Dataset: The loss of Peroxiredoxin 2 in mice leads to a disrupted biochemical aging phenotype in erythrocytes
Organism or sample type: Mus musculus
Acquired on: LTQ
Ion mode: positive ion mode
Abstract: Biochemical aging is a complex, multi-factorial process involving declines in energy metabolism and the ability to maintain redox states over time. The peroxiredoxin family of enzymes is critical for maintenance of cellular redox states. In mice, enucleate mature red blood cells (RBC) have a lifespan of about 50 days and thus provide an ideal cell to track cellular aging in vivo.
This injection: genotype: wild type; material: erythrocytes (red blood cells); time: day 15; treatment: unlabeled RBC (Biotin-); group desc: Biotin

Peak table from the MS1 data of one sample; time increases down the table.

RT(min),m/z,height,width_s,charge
2.63,313.0,2.0e4,17,-
2.63,573.1,2.0e4,4,-
2.63,641.9,1.4e4,2,-
2.63,408.2,1.4e4,4,-
2.63,439.2,1.2e4,1,-
2.63,480.1,1.2e4,1,1
2.63,399.3,1.1e4,3,-
2.63,280.6,1.0e4,1,-
2.64,316.0,5.7e4,3,1
2.64,411.1,3.7e4,14,-
2.64,300.2,1.3e4,6,-
2.64,454.3,9.7e3,2,-
2.65,456.3,8.3e4,3,-
2.65,479.3,1.9e4,3,-
2.65,140.2,1.5e4,4,-
2.65,271.0,1.1e4,6,-
2.65,297.1,1.0e4,6,-
2.66,411.8,2.5e4,3,-
2.66,162.1,2.2e4,6,-
2.67,268.1,3.3e4,3,-
2.67,175.0,2.9e4,6,-
2.67,160.2,1.5e4,6,-
2.67,269.1,1.1e4,5,-
2.67,191.1,2.8e4,5,-
2.67,251.1,1.9e4,8,-
2.67,273.1,1.6e4,2,-
2.68,344.1,6.1e4,2,-
2.68,405.2,9.7e3,1,-
2.69,403.2,3.1e4,2,-
2.69,404.2,1.9e4,2,-
2.69,176.1,1.7e4,5,-
2.69,345.5,1.0e4,3,-
2.69,295.2,9.8e3,6,-
2.69,363.2,3.6e4,2,1
2.69,121.2,3.3e4,5,-
2.69,258.1,2.1e4,2,-
2.69,190.1,1.9e4,6,-
2.69,341.2,1.8e4,2,1
2.69,118.2,1.4e4,6,-
2.69,516.3,1.2e4,3,-
